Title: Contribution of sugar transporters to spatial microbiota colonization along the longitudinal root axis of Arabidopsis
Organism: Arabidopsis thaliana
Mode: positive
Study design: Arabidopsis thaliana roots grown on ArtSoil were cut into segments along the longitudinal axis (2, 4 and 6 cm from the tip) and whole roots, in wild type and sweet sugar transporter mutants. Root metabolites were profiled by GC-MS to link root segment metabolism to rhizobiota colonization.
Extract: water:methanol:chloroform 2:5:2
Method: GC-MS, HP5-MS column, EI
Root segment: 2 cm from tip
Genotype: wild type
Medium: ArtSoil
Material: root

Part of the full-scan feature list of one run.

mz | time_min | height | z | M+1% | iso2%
110.098 | 12.14 | 3.4e4 | 1 | 8 | -
82.066 | 12.14 | 3.0e4 | - | - | -
83.074 | 12.14 | 2.5e4 | - | - | -
80.050 | 12.14 | 2.3e4 | - | - | -
174.115 | 12.22 | 2.7e4 | 1 | 19 | 8
267.003 | 12.37 | 2.4e4 | - | - | -
355.075 | 12.38 | 2.5e5 | 1 | 33 | 22
73.048 | 12.38 | 1.5e5 | 1 | 8 | -
400.990 | 12.38 | 6.5e4 | 1 | 36 | 27
221.087 | 12.38 | 6.1e4 | 1 | 22 | 12
281.055 | 12.38 | 5.5e4 | 1 | 27 | 18
245.105 | 12.38 | 2.9e4 | 1 | 22 | 10
217.110 | 12.70 | 4.3e4 | 1 | 20 | 9
73.048 | 12.75 | 9.6e4 | - | - | -
156.087 | 12.75 | 8.9e4 | - | - | -
173.113 | 12.75 | 7.0e4 | 1 | 13 | 5
155.102 | 12.75 | 2.5e4 | - | - | -
73.048 | 12.91 | 2.9e5 | 1 | 8 | -
217.110 | 12.91 | 2.1e5 | 1 | 20 | 8
204.103 | 12.91 | 1.9e5 | 1 | 19 | 8
333.177 | 12.91 | 6.4e4 | 1 | 31 | 13
189.079 | 12.91 | 5.7e4 | 1 | 18 | -
191.093 | 12.91 | 3.6e4 | 1 | 17 | 8
76.029 | 13.13 | 2.4e4 | - | - | -
186.081 | 13.13 | 2.9e5 | 1 | 12 | 1
155.062 | 13.13 | 2.8e5 | 1 | 16 | 11
128.051 | 13.13 | 2.2e5 | - | - | -
171.058 | 13.13 | 9.7e4 | 1 | 12 | -
146.062 | 13.13 | 9.4e4 | - | - | -
101.040 | 13.13 | 9.1e4 | - | - | -
77.038 | 13.13 | 4.2e4 | - | - | -
127.043 | 13.13 | 3.7e4 | - | - | -
102.042 | 13.13 | 3.5e4 | - | - | -
89.041 | 13.13 | 3.3e4 | - | - | -
130.062 | 13.13 | 3.1e4 | - | - | -
154.054 | 13.13 | 2.5e4 | - | - | -
118.066 | 13.13 | 2.3e4 | - | - | -
217.110 | 13.13 | 3.5e5 | 1 | 24 | 9
73.048 | 13.13 | 3.4e5 | 1 | 9 | -
147.068 | 13.13 | 2.7e5 | 1 | 14 | -
319.161 | 13.13 | 1.3e5 | 1 | 28 | 14
129.069 | 13.13 | 8.9e4 | - | - | -
205.109 | 13.13 | 8.8e4 | - | - | -
103.058 | 13.13 | 5.7e4 | - | - | -
307.161 | 13.13 | 5.7e4 | 1 | 27 | 14
189.079 | 13.13 | 5.5e4 | 1 | 22 | -
204.102 | 13.13 | 4.6e4 | - | - | -
117.046 | 13.13 | 4.3e4 | - | - | -
149.056 | 13.13 | 3.6e4 | - | - | -
332.169 | 13.13 | 3.4e4 | 1 | 33 | 16
171.080 | 13.38 | 2.1e5 | 1 | 17 | 8
243.101 | 13.38 | 1.8e5 | 1 | 21 | 9
100.059 | 13.38 | 5.4e4 | - | - | -
189.089 | 13.38 | 3.4e4 | 1 | 22 | 17
186.102 | 13.38 | 2.9e4 | - | - | -
341.132 | 13.38 | 2.8e4 | 1 | 31 | 16
217.100 | 13.39 | 3.9e4 | - | - | -
292.138 | 13.39 | 3.8e4 | 1 | 32 | 15
333.141 | 13.39 | 3.4e4 | 1 | 31 | 15
299.075 | 13.41 | 5.9e4 | 1 | 23 | 12
357.118 | 13.41 | 5.1e4 | 1 | 28 | 14
156.087 | 13.43 | 9.8e4 | 1 | 16 | 6
155.101 | 13.43 | 2.7e4 | - | - | -
217.079 | 13.45 | 1.9e6 | 1 | 20 | 9
73.049 | 13.45 | 8.9e5 | 1 | 8 | -
147.068 | 13.45 | 4.8e5 | 1 | 15 | -
450.218 | 13.45 | 2.7e5 | 1 | 38 | 21
232.098 | 13.45 | 1.5e5 | 1 | 27 | 10
305.147 | 13.45 | 1.3e5 | 1 | 26 | 13
191.095 | 13.45 | 9.3e4 | 1 | 18 | 8
149.054 | 13.45 | 8.1e4 | - | - | -
257.106 | 13.45 | 6.8e4 | 1 | 24 | 10
133.016 | 13.45 | 5.5e4 | - | - | -
169.070 | 13.45 | 3.8e4 | 1 | 16 | -
218.203 | 13.45 | 3.6e4 | - | - | -
133.048 | 13.45 | 3.5e4 | - | - | -
203.096 | 13.45 | 3.5e4 | - | - | -
131.038 | 13.45 | 3.4e4 | 1 | 15 | -
129.072 | 13.45 | 2.9e4 | - | - | -
143.054 | 13.45 | 2.8e4 | 1 | 13 | -
129.039 | 13.45 | 2.7e4 | - | - | -
217.100 | 13.49 | 3.1e4 | 1 | 23 | -
292.138 | 13.50 | 3.8e4 | 1 | 28 | 14
217.097 | 13.55 | 2.3e4 | 1 | 23 | -
204.103 | 13.75 | 5.5e4 | 1 | 19 | 8
429.096 | 13.76 | 1.0e5 | 1 | 41 | 29
341.024 | 13.76 | 4.3e4 | 1 | 31 | 21
355.076 | 13.76 | 4.1e4 | 1 | 36 | 24
221.088 | 13.76 | 3.0e4 | 1 | 24 | 14
273.103 | 13.89 | 5.8e5 | 1 | 23 | 9
73.049 | 13.89 | 3.6e5 | 1 | 8 | -
147.069 | 13.89 | 3.5e5 | 1 | 15 | -
347.122 | 13.89 | 1.7e5 | 1 | 29 | 14
375.118 | 13.89 | 1.5e5 | 1 | 31 | 17
363.154 | 13.89 | 1.2e5 | 1 | 29 | 15
465.169 | 13.89 | 8.3e4 | 1 | 37 | 20
183.050 | 13.89 | 8.0e4 | 1 | 14 | -
211.046 | 13.89 | 7.5e4 | 1 | 15 | -
257.071 | 13.89 | 6.9e4 | 1 | 21 | 15
149.055 | 13.89 | 5.9e4 | - | - | -
217.079 | 13.89 | 4.6e4 | - | - | -
305.145 | 13.89 | 3.7e4 | 1 | 27 | 16
221.088 | 13.89 | 3.2e4 | - | - | -
133.018 | 13.89 | 2.4e4 | - | - | -
131.038 | 13.89 | 2.4e4 | 1 | 17 | -
117.039 | 13.96 | 2.8e4 | 1 | 10 | 6
217.091 | 13.98 | 2.9e4 | - | - | -
316.108 | 14.07 | 2.9e4 | 1 | 22 | 11
173.066 | 14.15 | 2.2e5 | 1 | 13 | 5
157.036 | 14.15 | 1.4e5 | - | - | -
316.109 | 14.15 | 1.3e5 | 1 | 23 | 9
157.067 | 14.15 | 1.1e5 | - | - | -
129.041 | 14.15 | 6.5e4 | - | - | -
149.056 | 14.15 | 2.6e4 | - | - | -
73.049 | 14.16 | 4.2e5 | 1 | 8 | -
89.043 | 14.16 | 2.6e4 | 1 | 8 | 11
290.128 | 14.16 | 5.6e4 | 1 | 24 | 11
217.100 | 14.16 | 2.8e4 | - | - | -
245.107 | 14.23 | 8.5e4 | - | - | -
221.088 | 14.27 | 2.5e4 | 1 | 23 | 12
228.111 | 14.30 | 3.1e4 | 1 | 19 | 7
73.048 | 14.35 | 1.7e5 | 1 | 9 | -
217.107 | 14.35 | 8.2e4 | 1 | 27 | 11
110.023 | 14.35 | 5.2e4 | 1 | 6 | -
361.174 | 14.35 | 5.2e4 | 1 | 31 | 16
204.103 | 14.35 | 4.4e4 | 1 | 24 | 11
191.095 | 14.35 | 3.8e4 | 1 | 16 | 9
173.067 | 14.37 | 2.9e4 | 1 | 12 | 7
217.111 | 14.41 | 1.0e5 | 1 | 21 | 9
307.162 | 14.41 | 4.2e4 | 1 | 29 | 15
103.059 | 14.41 | 3.0e4 | 1 | 10 | 5
275.117 | 14.46 | 2.6e4 | 1 | 23 | -
205.111 | 14.46 | 2.5e4 | - | - | -
73.049 | 14.47 | 4.0e5 | - | - | -
331.162 | 14.47 | 3.0e5 | 1 | 29 | 15
431.186 | 14.47 | 1.0e5 | 1 | 39 | 22
446.209 | 14.47 | 9.2e4 | 1 | 39 | 20
187.111 | 14.47 | 5.6e4 | - | - | -
188.098 | 14.47 | 5.2e4 | - | - | -
189.094 | 14.47 | 5.0e4 | - | - | -
243.101 | 14.47 | 5.0e4 | 1 | 23 | 43
259.121 | 14.47 | 4.2e4 | - | - | -
74.048 | 14.47 | 4.2e4 | - | - | -
316.137 | 14.47 | 3.6e4 | - | - | -
148.070 | 14.47 | 3.3e4 | - | - | -
201.092 | 14.47 | 3.2e4 | - | - | -
357.145 | 14.47 | 2.8e4 | 1 | 36 | 49
100.024 | 14.47 | 2.5e4 | - | - | -
217.110 | 14.49 | 8.0e4 | 1 | 20 | -
307.162 | 14.49 | 3.2e4 | 1 | 26 | 14
518.249 | 14.51 | 6.1e4 | 1 | 46 | 24
428.198 | 14.51 | 3.1e4 | 1 | 38 | 23
191.095 | 14.56 | 4.9e4 | 1 | 17 | 8
204.103 | 14.58 | 1.3e5 | - | - | -
133.068 | 14.58 | 3.5e4 | - | - | -
117.039 | 14.62 | 7.7e4 | 1 | 9 | 7
133.056 | 14.62 | 2.7e4 | - | - | -
319.164 | 14.63 | 6.9e5 | 1 | 30 | 14
73.049 | 14.63 | 6.5e5 | 1 | 8 | -
147.069 | 14.63 | 4.7e5 | 1 | 15 | -
205.111 | 14.63 | 2.8e5 | 1 | 18 | 8
217.111 | 14.63 | 2.0e5 | 1 | 20 | 9
160.082 | 14.63 | 1.7e5 | 1 | 16 | 5
157.071 | 14.63 | 1.6e5 | 1 | 14 | 6
129.075 | 14.63 | 1.2e5 | - | - | -
149.057 | 14.63 | 6.6e4 | - | - | -
229.112 | 14.63 | 5.8e4 | 1 | 25 | 29
189.081 | 14.63 | 4.4e4 | 1 | 24 | -
103.059 | 14.63 | 3.8e4 | 1 | 11 | -
89.043 | 14.63 | 3.6e4 | 1 | 9 | -
291.132 | 14.63 | 2.4e4 | 1 | 33 | 18
105.075 | 14.63 | 2.3e4 | 1 | 12 | 5
217.107 | 14.71 | 6.2e4 | - | - | -
204.104 | 14.71 | 4.6e4 | - | - | -
110.024 | 14.71 | 2.7e4 | 1 | 7 | -
73.049 | 14.78 | 1.4e5 | - | - | -
319.164 | 14.78 | 1.1e5 | 1 | 28 | 13
205.111 | 14.78 | 4.3e4 | 1 | 20 | 10
217.110 | 14.78 | 3.1e4 | 1 | 23 | -
157.071 | 14.78 | 2.4e4 | 1 | 15 | 9
73.048 | 14.89 | 1.1e5 | - | - | -
319.163 | 14.89 | 1.0e5 | 1 | 28 | 14
217.111 | 14.89 | 5.8e4 | 1 | 21 | 9
205.111 | 14.89 | 3.8e4 | 1 | 20 | 9
73.049 | 14.98 | 4.7e5 | 1 | 8 | -
147.069 | 14.98 | 2.8e5 | 1 | 15 | -
217.110 | 14.98 | 1.9e5 | - | - | -
191.095 | 14.98 | 1.2e5 | 1 | 17 | 8
204.103 | 14.98 | 9.5e4 | - | - | -
218.116 | 14.98 | 8.4e4 | - | - | -
129.074 | 14.98 | 7.1e4 | - | - | -
103.059 | 14.98 | 6.1e4 | 1 | 9 | -
451.226 | 14.98 | 4.7e4 | 1 | 42 | 23
149.056 | 14.98 | 4.7e4 | - | - | -
291.131 | 14.98 | 4.5e4 | 1 | 27 | 14
243.123 | 14.98 | 3.9e4 | 1 | 23 | -
319.159 | 14.98 | 3.2e4 | 1 | 31 | 16
129.039 | 14.98 | 2.9e4 | - | - | -
205.107 | 14.98 | 2.7e4 | - | - | -
117.039 | 14.98 | 2.6e4 | 1 | 12 | 10
